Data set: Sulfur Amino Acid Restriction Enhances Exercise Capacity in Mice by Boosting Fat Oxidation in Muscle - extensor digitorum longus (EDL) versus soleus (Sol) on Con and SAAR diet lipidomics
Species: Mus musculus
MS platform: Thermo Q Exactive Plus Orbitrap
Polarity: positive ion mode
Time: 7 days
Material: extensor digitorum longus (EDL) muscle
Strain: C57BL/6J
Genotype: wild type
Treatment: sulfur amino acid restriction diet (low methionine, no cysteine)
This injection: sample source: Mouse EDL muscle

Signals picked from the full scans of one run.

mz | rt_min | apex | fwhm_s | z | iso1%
455.225 | 6.49 | 8.1e5 | 21 | - | -
717.410 | 6.49 | 7.5e5 | 19 | - | -
354.263 | 6.49 | 6.2e5 | 10 | - | -
876.480 | 6.49 | 6.0e5 | 10 | - | -
435.278 | 6.49 | 5.6e5 | 13 | - | -
618.385 | 6.49 | 4.2e5 | 22 | - | -
753.351 | 6.52 | 2.2e6 | 10 | 1 | 33
304.299 | 6.52 | 1.8e6 | 10 | - | -
530.317 | 6.52 | 1.8e6 | 10 | - | -
802.443 | 6.52 | 1.2e6 | 17 | 1 | 44
263.164 | 6.52 | 1.1e6 | 28 | - | -
529.262 | 6.52 | 9.3e5 | 21 | - | -
526.322 | 6.52 | 9.0e5 | 14 | - | -
726.427 | 6.52 | 4.4e5 | 18 | - | -
586.343 | 6.54 | 2.2e6 | 12 | 1 | 34
538.322 | 6.54 | 2.1e6 | 26 | - | -
880.475 | 6.54 | 1.4e6 | 8 | - | -
730.422 | 6.54 | 1.3e6 | 15 | - | -
454.264 | 6.54 | 1.3e6 | 17 | - | -
279.122 | 6.54 | 1.3e6 | 8 | - | -
477.336 | 6.54 | 1.3e6 | 15 | - | -
650.411 | 6.54 | 1.2e6 | 43 | - | -
580.369 | 6.54 | 1.1e6 | 26 | - | -
594.385 | 6.54 | 9.7e5 | 21 | - | -
624.395 | 6.54 | 9.2e5 | 22 | - | -
297.206 | 6.54 | 8.2e5 | 24 | - | -
478.338 | 6.54 | 7.2e5 | 18 | - | -
496.312 | 6.54 | 6.5e5 | 19 | - | -
608.400 | 6.54 | 6.4e5 | 17 | - | -
527.246 | 6.54 | 6.1e5 | 26 | - | -
316.321 | 6.56 | 2.1e6 | 8 | - | -
756.437 | 6.56 | 2.1e6 | 21 | 1 | 38
630.333 | 6.56 | 1.9e6 | 15 | - | -
255.159 | 6.56 | 1.9e6 | 10 | - | -
552.338 | 6.56 | 1.8e6 | 44 | - | -
716.407 | 6.56 | 1.7e6 | 21 | - | -
550.359 | 6.56 | 1.7e6 | 33 | - | -
726.391 | 6.56 | 1.5e6 | 21 | - | -
341.232 | 6.56 | 1.3e6 | 10 | - | -
414.321 | 6.56 | 1.2e6 | 8 | - | -
604.369 | 6.56 | 1.1e6 | 49 | - | -
452.285 | 6.56 | 1.0e6 | 14 | - | -
517.262 | 6.56 | 1.0e6 | 12 | - | -
702.390 | 6.56 | 9.7e5 | 7 | - | -
790.443 | 6.56 | 9.7e5 | 15 | - | -
668.349 | 6.56 | 9.2e5 | 25 | - | -
774.449 | 6.56 | 9.0e5 | 14 | - | -
534.364 | 6.56 | 8.0e5 | 49 | - | -
652.390 | 6.56 | 7.7e5 | 53 | - | -
422.202 | 6.56 | 7.5e5 | 14 | - | -
564.374 | 6.56 | 7.3e5 | 19 | - | -
742.386 | 6.56 | 6.4e5 | 19 | - | -
422.274 | 6.56 | 6.0e5 | 22 | - | -
287.200 | 6.56 | 5.4e5 | 7 | - | -
494.260 | 6.58 | 1.9e6 | 24 | - | -
804.422 | 6.58 | 1.9e6 | 14 | 1 | 39
712.411 | 6.58 | 1.7e6 | 19 | 1 | 37
737.356 | 6.58 | 1.7e6 | 10 | - | -
450.233 | 6.58 | 1.5e6 | 35 | - | -
576.374 | 6.58 | 1.5e6 | 43 | - | -
356.279 | 6.58 | 1.3e6 | 10 | - | -
616.354 | 6.58 | 1.3e6 | 17 | - | -
388.232 | 6.58 | 1.3e6 | 22 | - | -
640.390 | 6.58 | 1.2e6 | 38 | - | -
786.448 | 6.58 | 1.2e6 | 18 | - | -
490.337 | 6.58 | 1.0e6 | 47 | - | -
670.401 | 6.58 | 9.0e5 | 11 | - | -
700.375 | 6.58 | 8.6e5 | 22 | - | -
800.428 | 6.58 | 8.5e5 | 18 | - | -
878.459 | 6.58 | 8.4e5 | 10 | - | -
758.417 | 6.58 | 7.8e5 | 15 | - | -
269.174 | 6.58 | 7.7e5 | 44 | - | -
590.390 | 6.58 | 7.6e5 | 53 | - | -
678.406 | 6.58 | 7.6e5 | 56 | - | -
422.238 | 6.58 | 7.4e5 | 29 | - | -
382.295 | 6.58 | 7.4e5 | 6 | - | -
587.304 | 6.58 | 6.8e5 | 17 | - | -
858.470 | 6.58 | 6.8e5 | 14 | - | -
540.265 | 6.58 | 6.7e5 | 7 | - | -
811.393 | 6.58 | 6.6e5 | 6 | - | -
504.353 | 6.58 | 6.2e5 | 17 | - | -
643.329 | 6.58 | 6.1e5 | 14 | - | -
542.317 | 6.61 | 2.0e6 | 15 | - | -
478.301 | 6.61 | 2.0e6 | 36 | - | -
652.354 | 6.61 | 1.9e6 | 21 | - | -
710.396 | 6.61 | 1.7e6 | 24 | - | -
700.412 | 6.61 | 1.5e6 | 18 | - | -
594.312 | 6.61 | 1.4e6 | 28 | - | -
372.238 | 6.61 | 1.4e6 | 21 | - | -
283.190 | 6.61 | 1.3e6 | 12 | - | -
341.196 | 6.61 | 1.3e6 | 29 | - | -
281.174 | 6.61 | 1.3e6 | 26 | - | -
376.196 | 6.61 | 1.3e6 | 17 | - | -
520.348 | 6.61 | 1.2e6 | 32 | - | -
784.432 | 6.61 | 1.1e6 | 25 | - | -
578.354 | 6.61 | 1.1e6 | 51 | - | -
684.380 | 6.61 | 1.1e6 | 29 | - | -
740.443 | 6.61 | 1.0e6 | 26 | - | -
668.385 | 6.61 | 1.0e6 | 44 | - | -
708.380 | 6.61 | 9.7e5 | 24 | - | -
654.333 | 6.61 | 9.6e5 | 31 | - | -
696.416 | 6.61 | 9.3e5 | 49 | - | -
513.267 | 6.61 | 9.0e5 | 11 | - | -
332.206 | 6.61 | 8.5e5 | 22 | - | -
443.225 | 6.61 | 8.1e5 | 17 | - | -
339.180 | 6.61 | 7.9e5 | 26 | - | -
550.286 | 6.61 | 7.9e5 | 42 | - | -
659.325 | 6.61 | 7.4e5 | 21 | - | -
728.370 | 6.61 | 7.2e5 | 18 | - | -
636.395 | 6.61 | 6.9e5 | 25 | - | -
714.427 | 6.61 | 6.5e5 | 21 | - | -
443.263 | 6.61 | 6.4e5 | 10 | - | -
684.417 | 6.61 | 6.1e5 | 26 | - | -
342.191 | 6.61 | 6.0e5 | 21 | - | -
578.317 | 6.63 | 2.1e6 | 26 | - | -
382.243 | 6.63 | 2.0e6 | 11 | - | -
476.322 | 6.63 | 2.0e6 | 37 | - | -
464.249 | 6.63 | 1.9e6 | 31 | - | -
626.375 | 6.63 | 1.7e6 | 28 | - | -
351.177 | 6.63 | 1.7e6 | 8 | - | -
329.195 | 6.63 | 1.7e6 | 10 | - | -
596.364 | 6.63 | 1.5e6 | 36 | - | -
626.338 | 6.63 | 1.4e6 | 25 | - | -
328.211 | 6.63 | 1.3e6 | 12 | - | -
612.359 | 6.63 | 1.2e6 | 29 | - | -
580.296 | 6.63 | 1.1e6 | 29 | - | -
520.275 | 6.63 | 1.1e6 | 28 | - | -
483.256 | 6.63 | 1.1e6 | 15 | - | -
378.248 | 6.63 | 1.0e6 | 12 | - | -
768.438 | 6.63 | 1.0e6 | 29 | - | -
672.344 | 6.63 | 1.0e6 | 11 | - | -
721.362 | 6.63 | 9.7e5 | 17 | - | -
355.211 | 6.63 | 9.5e5 | 22 | - | -
585.288 | 6.63 | 8.4e5 | 22 | - | -
634.380 | 6.63 | 8.3e5 | 51 | - | -
297.169 | 6.63 | 6.6e5 | 42 | - | -
666.406 | 6.65 | 1.8e6 | 35 | - | -
598.307 | 6.65 | 1.6e6 | 15 | - | -
920.506 | 6.65 | 1.3e6 | 17 | - | -
380.227 | 6.65 | 1.2e6 | 17 | - | -
867.419 | 6.65 | 7.4e5 | 6 | - | -
499.290 | 6.65 | 7.3e5 | 19 | - | -
576.301 | 6.65 | 6.5e5 | 19 | - | -
253.179 | 6.68 | 2.1e6 | 11 | - | -
636.359 | 6.68 | 1.7e6 | 29 | - | -
425.214 | 6.68 | 1.7e6 | 14 | - | -
270.148 | 6.68 | 1.6e6 | 8 | - | -
381.226 | 6.68 | 8.9e5 | 26 | - | -
904.511 | 6.68 | 6.6e5 | 11 | - | -
553.262 | 6.68 | 6.1e5 | 10 | - | -
439.230 | 6.68 | 6.1e5 | 15 | - | -
364.232 | 6.70 | 2.2e6 | 17 | - | -
536.306 | 6.70 | 2.1e6 | 29 | - | -
562.322 | 6.70 | 2.1e6 | 24 | - | -
488.285 | 6.70 | 2.1e6 | 19 | - | -
344.243 | 6.70 | 2.1e6 | 10 | - | -
358.222 | 6.70 | 2.1e6 | 18 | - | -
293.174 | 6.70 | 2.1e6 | 25 | - | -
309.169 | 6.70 | 2.0e6 | 15 | - | -
680.385 | 6.70 | 2.0e6 | 46 | 1 | 36
374.217 | 6.70 | 1.9e6 | 19 | - | -
719.346 | 6.70 | 1.9e6 | 14 | - | -
504.280 | 6.70 | 1.9e6 | 21 | - | -
524.270 | 6.70 | 1.9e6 | 17 | - | -
404.227 | 6.70 | 1.9e6 | 14 | - | -
712.375 | 6.70 | 1.9e6 | 29 | 1 | 34
351.216 | 6.70 | 1.9e6 | 28 | - | -
251.164 | 6.70 | 1.8e6 | 21 | - | -
385.222 | 6.70 | 1.7e6 | 19 | - | -
629.314 | 6.70 | 1.7e6 | 21 | - | -
430.280 | 6.70 | 1.6e6 | 44 | - | -
344.206 | 6.70 | 1.6e6 | 12 | - | -
546.327 | 6.70 | 1.6e6 | 25 | - | -
647.325 | 6.70 | 1.6e6 | 24 | - | -
610.343 | 6.70 | 1.6e6 | 31 | - | -
620.364 | 6.70 | 1.5e6 | 40 | - | -
367.211 | 6.70 | 1.5e6 | 24 | - | -
400.233 | 6.70 | 1.5e6 | 17 | - | -
506.260 | 6.70 | 1.5e6 | 19 | - | -
414.248 | 6.70 | 1.5e6 | 15 | - | -
337.201 | 6.70 | 1.4e6 | 18 | - | -
311.221 | 6.70 | 1.4e6 | 21 | - | -
793.382 | 6.70 | 1.3e6 | 12 | - | -
390.212 | 6.70 | 1.3e6 | 22 | - | -
330.227 | 6.70 | 1.3e6 | 15 | - | -
497.236 | 6.70 | 1.3e6 | 17 | - | -
703.351 | 6.70 | 1.3e6 | 24 | - | -
594.349 | 6.70 | 1.3e6 | 50 | - | -
515.285 | 6.70 | 1.2e6 | 18 | - | -
428.264 | 6.70 | 1.1e6 | 17 | - | -
321.206 | 6.70 | 1.1e6 | 36 | - | -
416.228 | 6.70 | 1.1e6 | 17 | - | -
557.293 | 6.70 | 1.1e6 | 19 | - | -
613.319 | 6.70 | 1.1e6 | 14 | - | -
473.178 | 6.70 | 1.1e6 | 7 | - | -
360.201 | 6.70 | 1.1e6 | 29 | - | -
826.443 | 6.70 | 1.1e6 | 29 | - | -
830.475 | 6.70 | 1.0e6 | 28 | - | -
694.401 | 6.70 | 1.0e6 | 43 | - | -
446.238 | 6.70 | 1.0e6 | 31 | - | -
661.304 | 6.70 | 1.0e6 | 14 | - | -
398.253 | 6.70 | 9.7e5 | 21 | - | -
339.216 | 6.70 | 9.5e5 | 29 | - | -
383.206 | 6.70 | 9.5e5 | 24 | - | -
399.237 | 6.70 | 9.4e5 | 25 | - | -
777.388 | 6.70 | 9.4e5 | 26 | - | -
432.223 | 6.70 | 9.3e5 | 11 | - | -
860.449 | 6.70 | 9.0e5 | 18 | - | -
313.201 | 6.70 | 8.8e5 | 7 | - | -
631.331 | 6.70 | 8.5e5 | 21 | - | -
353.196 | 6.70 | 8.5e5 | 25 | - | -
476.249 | 6.70 | 8.3e5 | 11 | - | -
618.348 | 6.70 | 8.3e5 | 19 | - | -
514.301 | 6.70 | 8.2e5 | 33 | - | -
692.385 | 6.70 | 8.2e5 | 28 | - | -
685.340 | 6.70 | 8.2e5 | 17 | - | -
530.296 | 6.70 | 8.0e5 | 19 | - | -
627.298 | 6.70 | 8.0e5 | 15 | - | -
397.222 | 6.70 | 7.8e5 | 21 | - | -
513.231 | 6.70 | 7.6e5 | 12 | - | -
367.248 | 6.70 | 7.4e5 | 45 | - | -
766.422 | 6.70 | 7.3e5 | 33 | - | -
722.396 | 6.70 | 7.0e5 | 28 | - | -
782.417 | 6.70 | 6.8e5 | 22 | - | -
511.251 | 6.70 | 6.8e5 | 22 | - | -
664.354 | 6.70 | 6.7e5 | 24 | - | -
724.375 | 6.70 | 6.0e5 | 22 | - | -
474.270 | 6.72 | 2.2e6 | 17 | - | -
367.172 | 6.72 | 2.1e6 | 11 | - | -
590.354 | 6.72 | 1.8e6 | 33 | - | -
458.274 | 6.72 | 1.8e6 | 21 | - | -
333.206 | 6.72 | 1.6e6 | 60 | - | -
534.291 | 6.72 | 1.6e6 | 19 | - | -
520.312 | 6.72 | 1.5e6 | 40 | - | -
309.206 | 6.72 | 1.5e6 | 60 | - | -
571.272 | 6.72 | 1.5e6 | 31 | - | -
442.280 | 6.72 | 1.4e6 | 19 | - | -
345.190 | 6.72 | 1.4e6 | 10 | - | -
752.406 | 6.72 | 1.4e6 | 29 | - | -
694.364 | 6.72 | 1.3e6 | 31 | - | -
327.216 | 6.72 | 1.3e6 | 10 | - | -
620.328 | 6.72 | 1.2e6 | 21 | - | -
518.296 | 6.72 | 1.2e6 | 25 | - | -
786.412 | 6.72 | 1.2e6 | 25 | - | -
444.259 | 6.72 | 1.2e6 | 19 | - | -
425.253 | 6.72 | 1.1e6 | 24 | - | -
560.343 | 6.72 | 1.1e6 | 32 | - | -
460.254 | 6.72 | 1.0e6 | 22 | - | -
842.438 | 6.72 | 1.0e6 | 17 | - | -
441.248 | 6.72 | 1.0e6 | 22 | - | -
353.232 | 6.72 | 1.0e6 | 33 | - | -
634.343 | 6.72 | 9.9e5 | 24 | - | -
918.491 | 6.72 | 9.8e5 | 18 | - | -
335.183 | 6.72 | 9.6e5 | 10 | - | -
265.143 | 6.72 | 9.5e5 | 28 | - | -
560.306 | 6.72 | 9.5e5 | 15 | - | -
279.159 | 6.72 | 9.4e5 | 21 | - | -
824.391 | 6.72 | 9.3e5 | 7 | - | -
546.291 | 6.72 | 9.0e5 | 24 | - | -
481.240 | 6.72 | 9.0e5 | 21 | - | -
358.258 | 6.72 | 8.9e5 | 14 | - | -
426.285 | 6.72 | 8.6e5 | 57 | - | -
409.219 | 6.72 | 8.6e5 | 21 | - | -
412.269 | 6.72 | 7.9e5 | 25 | - | -
283.154 | 6.72 | 7.8e5 | 22 | - | -
650.338 | 6.72 | 7.3e5 | 29 | - | -
676.390 | 6.72 | 7.1e5 | 24 | - | -
761.393 | 6.72 | 7.1e5 | 17 | - | -
365.194 | 6.72 | 7.0e5 | 14 | - | -
636.323 | 6.72 | 7.0e5 | 10 | - | -
384.237 | 6.72 | 6.8e5 | 18 | - | -
523.331 | 6.72 | 6.7e5 | 7 | - | -
606.349 | 6.75 | 2.2e6 | 33 | - | -
446.275 | 6.75 | 2.0e6 | 32 | - | -
430.243 | 6.75 | 1.9e6 | 15 | - | -
424.305 | 6.75 | 1.9e6 | 12 | - | -
500.322 | 6.75 | 1.7e6 | 39 | - | -
664.390 | 6.75 | 1.6e6 | 36 | - | -
666.369 | 6.75 | 1.5e6 | 29 | - | -
275.164 | 6.75 | 1.5e6 | 12 | - | -
398.290 | 6.75 | 1.4e6 | 17 | - | -
486.306 | 6.75 | 1.4e6 | 22 | - | -
323.185 | 6.75 | 1.4e6 | 24 | - | -
608.328 | 6.75 | 1.4e6 | 40 | - | -
738.427 | 6.75 | 1.3e6 | 39 | - | -
327.180 | 6.75 | 1.3e6 | 22 | - | -
502.301 | 6.75 | 1.2e6 | 31 | - | -
604.333 | 6.75 | 1.2e6 | 25 | - | -
587.267 | 6.75 | 1.1e6 | 18 | - | -
400.305 | 6.75 | 1.1e6 | 28 | - | -
291.195 | 6.75 | 1.1e6 | 65 | - | -
401.217 | 6.75 | 1.1e6 | 10 | - | -
498.343 | 6.75 | 1.1e6 | 28 | - | -
740.406 | 6.75 | 1.1e6 | 26 | - | -
304.211 | 6.75 | 1.0e6 | 7 | - | -
698.360 | 6.75 | 9.6e5 | 11 | - | -
303.195 | 6.75 | 9.1e5 | 78 | - | -
646.379 | 6.75 | 8.6e5 | 42 | - | -
814.443 | 6.75 | 8.4e5 | 21 | - | -
539.282 | 6.75 | 8.2e5 | 17 | - | -
572.379 | 6.75 | 7.5e5 | 50 | - | -
454.316 | 6.75 | 7.5e5 | 31 | - | -
305.175 | 6.75 | 7.5e5 | 15 | - | -
410.290 | 6.75 | 7.3e5 | 19 | - | -
407.204 | 6.75 | 7.2e5 | 24 | - | -
396.274 | 6.75 | 6.9e5 | 8 | - | -
572.343 | 6.75 | 6.9e5 | 18 | - | -
611.303 | 6.75 | 6.8e5 | 10 | - | -
450.321 | 6.75 | 6.5e5 | 8 | - | -
738.391 | 6.75 | 6.4e5 | 25 | - | -
432.295 | 6.77 | 2.1e6 | 15 | - | -
462.269 | 6.77 | 2.1e6 | 31 | - | -
414.285 | 6.77 | 2.0e6 | 17 | - | -
770.417 | 6.77 | 1.9e6 | 32 | 1 | 40
307.190 | 6.77 | 1.7e6 | 19 | - | -
472.290 | 6.77 | 1.7e6 | 24 | - | -
516.317 | 6.77 | 1.7e6 | 22 | - | -
502.337 | 6.77 | 1.6e6 | 38 | - | -
251.128 | 6.77 | 1.6e6 | 11 | - | -
625.362 | 6.77 | 1.6e6 | 24 | - | -
279.195 | 6.77 | 1.5e6 | 39 | - | -
555.277 | 6.77 | 1.4e6 | 19 | - | -
844.454 | 6.77 | 1.4e6 | 25 | 1 | 41
530.332 | 6.77 | 1.2e6 | 43 | - | -
756.401 | 6.77 | 1.2e6 | 25 | - | -
768.401 | 6.77 | 1.2e6 | 25 | - | -
426.321 | 6.77 | 1.1e6 | 25 | - | -
412.305 | 6.77 | 1.1e6 | 22 | - | -
372.274 | 6.77 | 1.1e6 | 17 | - | -
440.300 | 6.77 | 1.1e6 | 35 | - | -
349.201 | 6.77 | 1.1e6 | 26 | - | -
370.259 | 6.77 | 1.1e6 | 29 | - | -
662.375 | 6.77 | 1.0e6 | 31 | - | -
736.412 | 6.77 | 1.0e6 | 33 | - | -
329.174 | 6.77 | 1.0e6 | 14 | - | -
383.242 | 6.77 | 8.5e5 | 19 | - | -
588.374 | 6.77 | 8.4e5 | 51 | - | -
884.485 | 6.77 | 7.7e5 | 32 | - | -
289.180 | 6.77 | 7.6e5 | 32 | - | -
291.159 | 6.77 | 7.4e5 | 12 | - | -
976.533 | 6.77 | 7.1e5 | 17 | - | -
512.322 | 6.77 | 6.9e5 | 12 | - | -
648.359 | 6.77 | 6.8e5 | 21 | - | -
701.335 | 6.77 | 6.8e5 | 15 | - | -
325.237 | 6.79 | 2.0e6 | 10 | - | -
416.300 | 6.79 | 1.8e6 | 24 | - | -
504.317 | 6.79 | 1.7e6 | 46 | - | -
293.211 | 6.79 | 1.5e6 | 32 | - | -
472.327 | 6.79 | 1.5e6 | 36 | - | -
456.295 | 6.79 | 1.4e6 | 25 | - | -
678.369 | 6.79 | 1.4e6 | 26 | - | -
446.311 | 6.79 | 1.3e6 | 39 | - | -
574.359 | 6.79 | 1.3e6 | 54 | - | -
514.338 | 6.79 | 1.3e6 | 32 | - | -
456.332 | 6.79 | 1.2e6 | 28 | - | -
468.332 | 6.79 | 1.1e6 | 15 | - | -
650.375 | 6.79 | 1.0e6 | 42 | - | -
470.311 | 6.79 | 9.1e5 | 31 | - | -
588.338 | 6.79 | 8.7e5 | 19 | - | -
331.154 | 6.79 | 8.2e5 | 8 | - | -
391.209 | 6.79 | 8.1e5 | 14 | - | -
542.369 | 6.79 | 8.1e5 | 47 | - | -
724.412 | 6.79 | 7.9e5 | 46 | - | -
687.356 | 6.79 | 7.5e5 | 19 | - | -
900.480 | 6.79 | 7.4e5 | 21 | - | -
720.417 | 6.79 | 7.3e5 | 39 | - | -
326.196 | 6.79 | 7.2e5 | 17 | - | -
616.463 | 6.79 | 6.3e5 | 10 | - | -
750.427 | 6.79 | 6.2e5 | 26 | - | -
645.309 | 6.82 | 1.9e6 | 21 | 1 | 36
488.322 | 6.82 | 1.8e6 | 18 | - | -
369.227 | 6.82 | 1.8e6 | 17 | - | -
754.422 | 6.82 | 1.7e6 | 40 | 1 | 42
251.200 | 6.82 | 1.2e6 | 52 | - | -
316.248 | 6.82 | 1.2e6 | 8 | - | -
624.323 | 6.82 | 1.1e6 | 21 | - | -
398.326 | 6.82 | 9.9e5 | 11 | - | -
263.200 | 6.82 | 9.6e5 | 77 | - | -
444.332 | 6.82 | 8.6e5 | 75 | - | -
544.348 | 6.82 | 8.2e5 | 43 | - | -
886.501 | 6.82 | 7.7e5 | 18 | - | -
365.232 | 6.82 | 7.5e5 | 31 | - | -
796.469 | 6.82 | 7.4e5 | 32 | - | -
409.258 | 6.82 | 6.8e5 | 40 | - | -
417.212 | 6.82 | 5.9e5 | 6 | - | -
592.333 | 6.84 | 1.5e6 | 28 | - | -
682.364 | 6.84 | 1.3e6 | 32 | - | -
722.432 | 6.84 | 1.2e6 | 32 | 1 | 51
430.316 | 6.84 | 1.1e6 | 35 | - | -
255.122 | 6.84 | 1.0e6 | 8 | - | -
399.141 | 6.84 | 8.0e5 | 7 | - | -
470.348 | 6.84 | 7.7e5 | 63 | - | -
796.433 | 6.84 | 6.6e5 | 40 | - | -
780.475 | 6.84 | 5.8e5 | 28 | - | -
662.411 | 6.84 | 5.6e5 | 32 | - | -
320.207 | 6.86 | 1.8e6 | 10 | - | -
516.353 | 6.86 | 1.2e6 | 70 | - | -
902.496 | 6.86 | 1.1e6 | 28 | - | -
812.464 | 6.86 | 9.8e5 | 42 | - | -
333.167 | 6.86 | 7.6e5 | 8 | - | -
